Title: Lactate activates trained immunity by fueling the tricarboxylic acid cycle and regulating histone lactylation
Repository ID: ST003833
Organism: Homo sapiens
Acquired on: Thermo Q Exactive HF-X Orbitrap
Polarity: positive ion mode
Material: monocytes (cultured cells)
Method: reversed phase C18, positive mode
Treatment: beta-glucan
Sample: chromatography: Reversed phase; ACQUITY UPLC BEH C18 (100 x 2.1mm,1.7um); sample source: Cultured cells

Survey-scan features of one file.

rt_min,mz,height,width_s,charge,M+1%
9.87,133.9730,9.2e3,5,-,-
9.87,133.0648,5.7e3,8,-,-
9.87,138.1278,5.0e3,8,-,-
9.87,89.5067,4.8e3,6,-,-
9.90,113.9637,1.4e5,6,-,-
9.90,132.9646,4.6e3,4,-,-
9.92,88.0799,6.8e4,4,-,-
9.92,88.0701,3.7e4,5,-,-
9.92,88.0898,2.6e4,4,-,-
9.92,122.9384,5.7e3,6,-,-
9.93,114.0662,2.9e5,3,-,-
9.93,140.9513,8.0e3,6,-,-
9.94,119.0189,1.4e5,9,-,-
9.94,97.9688,1.3e5,11,-,-
9.94,94.0839,3.2e4,10,-,-
9.95,74.0600,3.9e5,14,-,-
9.95,118.0862,1.4e5,11,-,-
9.95,79.0212,1.4e5,14,-,-
9.95,96.0439,1.4e4,27,-,-
9.95,125.1325,1.3e4,7,-,-
9.95,73.0759,1.2e4,17,-,-
9.95,73.0539,9.6e3,11,-,-
9.95,157.9738,8.2e3,9,-,-
9.95,120.0808,7.5e3,12,-,-
9.95,75.0557,7.5e3,20,-,-
9.95,157.0477,6.7e3,7,-,-
9.95,131.1624,6.7e3,25,-,-
9.95,76.9532,6.5e3,10,-,-
9.95,75.0715,6.2e3,13,-,-
9.98,72.0808,8.9e4,12,-,-
9.98,145.9665,3.7e4,90,-,-
9.98,90.9766,3.0e4,7,-,-
9.98,83.0216,1.2e4,7,-,-
9.98,74.0708,9.8e3,6,-,-
9.98,120.0556,8.6e3,12,-,-
9.98,110.9567,6.4e3,9,-,-
9.98,96.9376,5.0e3,16,-,-
10.01,136.0482,1.3e5,12,-,-
10.01,119.0855,1.2e5,10,-,-
10.01,140.0682,9.1e4,11,-,-
10.01,93.0554,3.7e4,6,-,-
10.01,137.0596,1.2e4,26,-,-
10.03,76.0757,1.7e5,8,-,-
10.03,128.9638,7.7e3,11,-,-
10.03,147.0764,7.5e3,11,-,-
10.03,115.0632,6.7e3,6,-,-
10.04,150.1125,3.6e5,16,-,-
10.04,106.0862,1.3e5,30,-,-
10.04,122.0811,6.7e4,9,-,-
10.04,136.0618,1.4e4,12,-,-
10.04,92.0706,1.1e4,8,-,-
10.04,139.0502,1.1e4,3,-,-
10.04,134.0812,6.3e3,4,-,-
10.05,85.1012,7.8e3,8,-,-
10.05,120.0655,7.4e3,6,-,-
10.06,95.0855,3.7e5,6,1,6
10.06,149.0233,3.0e5,28,1,7
10.06,81.0699,2.0e5,7,-,-
10.06,109.1012,1.7e5,12,1,9
10.06,123.1168,6.8e4,9,-,-
10.06,97.1012,6.2e4,13,-,-
10.06,137.1325,3.6e4,7,-,-
10.06,111.1168,3.2e4,14,-,-
10.06,77.0790,7.1e3,16,-,-
10.06,137.0515,6.4e3,6,-,-
10.06,71.0856,6.2e3,11,-,-
10.08,116.9859,2.2e5,6,-,-
10.08,89.0596,1.6e5,6,-,-
10.08,132.9669,6.5e3,9,-,-
10.11,87.0252,7.7e4,14,-,-
10.11,87.8483,1.9e4,19,-,-
10.11,87.3047,1.1e4,29,-,-
10.11,155.0701,7.2e3,32,-,-
10.14,136.9541,2.5e5,9,-,-
10.14,90.0913,2.1e5,18,-,-
10.14,135.0804,2.0e5,7,-,-
10.14,106.9637,1.8e5,9,-,-
10.14,88.0194,1.3e5,7,-,-
10.14,88.1321,6.5e4,7,-,-
10.14,88.0711,5.7e4,8,-,-
10.14,88.0608,4.6e4,7,-,-
10.14,153.1273,4.4e4,86,-,-
10.14,136.9577,3.3e4,17,-,-
10.14,87.0759,3.2e4,10,-,-
10.14,142.9912,2.0e4,65,-,-
10.14,101.0032,2.0e4,12,-,-
10.14,83.0491,1.8e4,68,-,-
10.14,157.0859,1.8e4,63,-,-
10.14,136.1121,1.5e4,65,-,-
10.14,86.8569,1.1e4,37,-,-
10.14,87.0899,9.7e3,9,-,-
10.14,103.0502,6.6e3,14,-,-
10.17,131.9614,3.3e5,12,-,-
10.17,116.9859,2.8e5,7,-,-
10.17,104.1069,2.6e5,14,-,-
10.17,119.0855,2.3e5,12,-,-
10.17,114.9562,1.9e5,17,-,-
10.17,141.0311,1.7e5,11,-,-
10.17,91.0541,1.5e5,7,-,-
10.17,104.9481,1.3e5,11,-,-
10.17,72.0808,1.2e5,9,-,-
10.17,93.0699,1.2e5,7,-,-
10.17,103.0059,1.0e5,20,-,-
10.17,105.0699,1.0e5,7,-,-
10.17,149.1325,9.7e4,7,-,-
10.17,121.1011,9.3e4,7,-,-
10.17,135.1168,8.6e4,7,-,-
10.17,107.0855,8.2e4,9,-,-
10.17,133.1012,8.1e4,7,-,-
10.17,131.0855,7.5e4,9,-,-
10.17,117.0698,6.5e4,7,-,-
10.17,147.1168,6.4e4,10,-,-
10.17,79.0542,5.8e4,13,-,-
10.17,147.0804,5.3e4,7,-,-
10.17,149.0961,4.8e4,10,-,-
10.17,151.1117,4.3e4,71,-,-
10.17,109.0648,2.9e4,64,-,-
10.17,111.0440,2.8e4,65,-,-
10.17,122.9748,2.5e4,16,-,-
10.17,126.0549,2.4e4,15,-,-
10.17,143.0702,2.4e4,24,-,-
10.17,139.9879,2.1e4,76,-,-
10.17,94.0413,1.7e4,17,-,-
10.17,77.0385,1.6e4,18,-,-
10.17,143.0338,1.3e4,41,-,-
10.17,124.0756,1.3e4,25,-,-
10.17,155.1430,1.2e4,41,-,-
10.17,129.1022,1.2e4,62,-,-
10.17,152.1069,7.7e3,20,-,-
10.17,75.0466,6.4e3,18,-,-
10.20,88.0832,4.4e5,9,-,-
10.20,119.0189,3.1e5,9,-,-
10.20,113.9637,2.2e5,17,-,-
10.20,118.0862,1.6e5,22,1,8
10.20,99.5122,1.3e5,94,-,-
10.20,116.9719,7.7e4,81,-,-
10.20,88.0703,6.2e4,7,-,-
10.20,88.0803,6.1e4,9,-,-
10.20,140.9957,5.3e4,65,-,-
10.20,87.0753,3.3e4,14,-,-
10.20,87.0848,3.3e4,14,-,-
10.20,141.0909,3.3e4,71,-,-
10.20,117.1022,2.5e4,70,-,-
10.20,87.0952,2.4e4,15,-,-
10.20,152.0704,2.3e4,22,-,-
10.20,88.3036,2.0e4,25,-,-
10.20,125.0597,1.6e4,65,-,-
10.20,138.0545,1.5e4,50,-,-
10.20,134.9620,1.0e4,53,-,-
10.20,141.1274,9.5e3,33,-,-
10.20,128.1434,8.7e3,20,-,-
10.20,76.9329,8.3e3,19,-,-
10.20,138.0913,7.2e3,22,-,-
10.20,157.9738,6.3e3,9,-,-
10.23,88.3040,2.1e4,47,-,-
10.23,87.8475,1.8e4,14,-,-
10.23,86.8562,1.0e4,17,-,-
10.23,87.3054,9.3e3,32,-,-
10.28,150.1125,3.9e5,16,-,-
10.28,136.0481,1.8e5,9,-,-
10.28,159.9822,3.9e4,88,-,-
10.28,93.0573,2.6e4,66,-,-
10.28,155.1042,2.5e4,79,-,-
10.28,127.0730,2.2e4,79,-,-
10.28,143.0701,2.0e4,7,-,-
10.28,105.0335,1.5e4,42,-,-
10.28,138.0533,1.2e4,45,-,-
10.28,157.9877,1.0e4,75,-,-
10.31,131.9614,3.5e5,10,-,-
10.31,76.0474,1.5e5,91,-,-
10.31,140.0682,9.2e4,7,-,-
10.31,88.0216,4.1e4,17,-,-
10.31,77.0483,2.4e4,50,-,-
10.31,123.0804,2.3e4,61,-,-
10.31,143.0815,1.8e4,64,-,-
10.31,133.0859,1.2e4,43,-,-
10.31,150.0913,6.8e3,10,-,-
10.31,88.0924,6.7e3,16,-,-
10.34,88.0831,4.5e5,9,1,9
10.34,100.1121,2.6e4,68,-,-
10.37,136.0216,2.4e4,89,-,-
10.37,85.9455,1.1e4,79,-,-
10.40,133.0346,3.5e5,24,-,-
10.40,88.0194,1.1e5,14,-,-
10.40,88.0708,7.1e4,14,-,-
10.40,87.0847,4.9e4,10,-,-
10.40,87.0951,2.4e4,19,-,-
10.40,154.1226,1.9e4,65,-,-
10.40,115.0866,1.7e4,68,-,-
10.40,130.0651,1.7e4,52,-,-
10.40,155.0701,1.1e4,17,-,-
10.43,104.1069,2.5e5,12,-,-
10.43,99.9691,2.0e5,78,-,-
10.43,74.0964,1.3e5,67,-,-
10.43,98.9613,1.0e5,62,-,-
10.43,130.1590,6.9e4,83,-,-
10.43,84.0808,6.8e4,37,-,-
10.43,90.5068,3.9e4,10,-,-
10.43,109.0760,2.4e4,62,-,-
10.43,143.0699,2.3e4,9,-,-
10.43,126.0913,1.9e4,63,-,-
10.43,102.9323,1.9e4,81,-,-
10.43,127.0866,1.7e4,80,-,-
10.43,84.9458,1.3e4,62,-,-
10.43,90.0372,1.2e4,66,-,-
10.43,103.1310,1.2e4,24,-,-
10.43,128.9638,8.3e3,19,-,-
10.46,79.0212,2.1e5,29,-,-
10.46,89.0596,1.6e5,21,-,-
10.46,102.0913,1.4e5,90,-,-
10.46,128.0706,7.2e4,37,-,-
10.46,113.1073,4.0e4,80,-,-
10.46,134.9384,2.1e4,63,-,-
10.46,158.1175,1.6e4,78,-,-
10.46,103.1028,1.1e4,110,-,-
10.46,103.9621,1.0e4,51,-,-
10.46,143.9556,1.0e4,28,-,-
10.46,153.0532,8.4e3,49,-,-
10.46,77.0790,7.8e3,29,-,-
10.46,138.1277,7.3e3,14,-,-
10.49,136.9541,3.7e5,21,-,-
10.49,106.9637,2.7e5,10,-,-
10.49,129.9797,2.4e5,80,-,-
10.49,90.0913,2.3e5,12,1,7
10.49,118.9790,1.7e5,31,-,-
10.49,127.9793,1.7e5,27,-,-
10.49,88.0195,1.3e5,10,-,-
10.49,111.0205,1.2e5,80,-,-
10.49,108.9592,1.2e5,80,-,-
10.49,127.9640,9.0e4,80,-,-
10.49,88.1314,8.6e4,15,-,-
10.49,134.0353,6.6e4,26,-,-
10.49,130.9875,5.7e4,80,-,-
10.49,122.9748,5.3e4,64,-,-
10.49,87.1354,4.8e4,15,-,-
10.49,85.0648,4.3e4,89,-,-
10.49,117.9595,4.1e4,80,-,-
10.49,142.0349,4.1e4,80,-,-
10.49,113.0709,3.5e4,53,-,-
10.49,87.0659,2.6e4,65,-,-
10.49,128.0818,2.5e4,40,-,-
10.49,148.0967,1.5e4,77,-,-
10.49,118.1226,1.5e4,65,-,-
10.49,139.0866,1.5e4,48,-,-
10.49,154.0862,1.3e4,47,-,-
10.49,101.1647,1.2e4,44,-,-
10.49,144.1383,1.2e4,45,-,-
10.49,85.0396,9.5e3,22,-,-
10.49,75.0558,7.8e3,40,-,-
10.51,114.9562,1.8e5,14,-,-
10.51,113.0961,1.3e5,71,-,-
10.51,89.0726,1.2e5,36,-,-
10.51,158.0964,8.6e4,89,-,-
10.51,73.0636,6.5e4,19,-,-
10.51,119.9752,4.5e4,81,-,-
10.51,123.0916,2.3e4,45,-,-
10.51,73.1070,2.2e4,60,-,-
10.51,125.0709,2.2e4,53,-,-
10.51,130.1226,2.0e4,62,-,-
10.51,116.9593,1.9e4,53,-,-
10.51,76.0393,1.9e4,65,-,-
10.51,89.0710,1.7e4,53,-,-
10.51,140.0706,1.6e4,34,-,-
10.51,132.0655,1.6e4,62,-,-
10.51,127.9753,1.6e4,50,-,-
10.51,152.0818,1.5e4,50,-,-
10.51,145.1223,1.5e4,45,-,-
10.51,129.0658,1.3e4,71,-,-
10.51,131.1179,1.2e4,35,-,-
10.51,134.0964,9.0e3,48,-,-
10.51,116.9633,8.6e3,22,-,-
10.51,120.0556,8.1e3,24,-,-
10.54,119.0189,3.4e5,28,-,-
10.54,102.0994,3.2e5,113,-,-
10.54,140.9617,3.1e5,55,-,-
10.54,150.9688,2.1e5,58,-,-
10.54,152.9692,2.0e5,39,-,-
10.54,135.0804,1.9e5,16,-,-
10.54,141.0311,1.9e5,34,-,-
10.54,113.9637,1.9e5,21,-,-
10.54,104.9481,1.7e5,22,-,-
10.54,103.0059,1.5e5,43,-,-
10.54,90.9766,1.4e5,14,-,-
10.54,159.9691,1.3e5,85,-,-
10.54,117.9797,1.2e5,81,-,-
10.54,129.0522,1.0e5,62,-,-
10.54,125.9862,1.0e5,48,-,-
10.54,115.9641,9.3e4,59,-,-
10.54,80.0495,8.6e4,84,-,-
10.54,131.9752,7.7e4,80,-,-
10.54,116.9517,7.3e4,80,-,-
10.54,94.0839,6.0e4,48,-,-
10.54,97.0760,5.0e4,76,-,-
10.54,114.0913,5.0e4,80,-,-
10.54,115.0753,5.0e4,89,-,-
10.54,144.9623,4.9e4,80,-,-
10.54,96.9719,4.5e4,79,-,-
10.54,122.9421,3.8e4,65,-,-
10.54,142.9591,3.8e4,80,-,-
10.54,88.9524,3.3e4,64,-,-
10.54,99.0917,3.2e4,72,-,-
10.54,144.0654,3.1e4,16,-,-
10.54,136.9896,3.1e4,17,-,-
10.54,131.1066,2.2e4,89,-,-
10.54,156.1019,1.9e4,60,-,-
10.54,148.9736,1.7e4,26,-,-
10.54,95.0603,1.5e4,55,-,-
10.54,152.0198,1.4e4,62,-,-
10.54,122.9384,1.4e4,66,-,-
10.54,156.9622,1.3e4,82,-,-
10.54,89.9397,1.2e4,62,-,-
10.54,135.9565,1.2e4,69,-,-
10.54,124.0870,1.1e4,21,-,-
10.54,108.9411,1.1e4,7,-,-
10.54,125.1073,1.0e4,19,-,-
10.54,155.0814,8.4e3,12,-,-
10.54,96.9608,6.4e3,19,-,-
10.57,88.0739,1.8e5,9,-,-
10.57,134.1175,1.2e5,71,-,-
10.57,147.9520,8.4e4,80,-,-
10.57,136.9578,4.1e4,48,-,-
10.57,129.9595,3.3e4,80,-,-
10.57,70.0652,3.2e4,63,-,-
10.57,143.0702,3.0e4,34,-,-
10.57,91.5046,1.5e4,48,-,-
10.57,81.0170,1.4e4,41,-,-
10.57,146.9120,1.3e4,40,-,-
10.57,146.1175,1.2e4,63,-,-
10.57,126.9824,1.1e4,73,-,-
10.57,135.0440,8.9e3,22,-,-
10.60,149.9974,5.1e4,69,-,-
10.60,127.0753,3.8e4,106,-,-
10.60,87.0951,2.7e4,14,-,-
10.60,95.0491,1.8e4,34,-,-
10.60,110.0964,1.2e4,47,-,-
10.60,158.9639,1.2e4,24,-,-
10.60,80.9478,9.7e3,40,-,-
10.60,134.0811,9.1e3,34,-,-
10.63,76.0757,2.5e5,47,-,-
10.63,79.0212,2.3e5,9,-,-
10.63,119.0855,2.2e5,36,1,11
10.63,135.0804,2.2e5,28,-,-
10.63,72.0808,1.6e5,26,1,6
10.63,127.9793,1.5e5,48,-,-
10.63,90.9766,1.5e5,12,-,-
10.63,106.0862,1.4e5,17,-,-
10.63,115.0365,1.1e5,34,-,-
10.63,139.9632,1.1e5,81,-,-
10.63,86.0601,1.0e5,65,-,-
10.63,100.0757,8.8e4,63,1,12
10.63,104.0706,7.4e4,72,-,-
10.63,145.0471,6.1e4,41,-,-
10.63,119.9868,4.3e4,43,-,-
10.63,157.0835,3.4e4,48,-,-
10.63,142.1226,3.4e4,63,-,-
10.63,152.0706,3.3e4,50,-,-
10.63,72.0444,3.1e4,63,-,-
10.63,136.0757,2.9e4,59,-,-
10.63,74.9375,2.8e4,80,-,-
10.63,146.9547,2.6e4,80,-,-
10.63,96.0444,2.5e4,62,-,-
10.63,139.0753,2.4e4,45,-,-
10.63,106.5200,2.1e4,40,-,-
10.63,141.0658,1.9e4,59,-,-
10.63,99.0553,1.8e4,62,-,-
10.63,146.9964,1.8e4,19,-,-
10.63,134.0378,1.7e4,66,-,-
10.63,127.0502,1.6e4,47,-,-
10.63,143.9624,1.5e4,29,-,-
10.63,119.9504,1.5e4,61,-,-
10.63,120.0477,1.3e4,79,-,-
10.63,138.0913,1.2e4,12,-,-
10.63,150.0914,1.2e4,26,-,-
10.63,103.0946,1.2e4,36,-,-
10.63,137.0709,1.1e4,40,-,-
10.63,70.9799,1.1e4,76,-,-
10.63,113.0233,1.1e4,34,-,-
10.63,86.8564,1.1e4,33,-,-
10.63,104.0342,1.1e4,41,-,-
10.63,141.0545,9.8e3,79,-,-
10.63,152.1070,9.5e3,31,-,-
10.63,147.0804,8.9e3,14,-,-
10.63,93.0830,8.5e3,10,-,-
10.63,89.1071,8.1e3,22,-,-
10.72,88.0832,4.3e5,9,-,-
10.72,113.9637,1.8e5,12,-,-
10.72,87.0253,9.3e4,19,-,-
10.72,101.0271,2.7e4,33,-,-
10.72,141.1022,1.0e4,33,-,-
10.75,104.9633,1.8e5,82,-,-
10.75,104.9481,1.7e5,12,-,-
10.75,149.0233,1.2e5,27,-,-
10.75,99.9351,1.2e5,79,-,-
10.75,110.0087,8.9e4,81,-,-
10.75,116.1070,5.6e4,73,-,-
10.75,133.9587,3.7e4,81,-,-
10.75,142.0863,2.6e4,87,-,-
10.75,138.0550,1.6e4,27,-,-
10.75,73.0760,1.3e4,26,-,-
10.75,112.0393,1.3e4,45,-,-
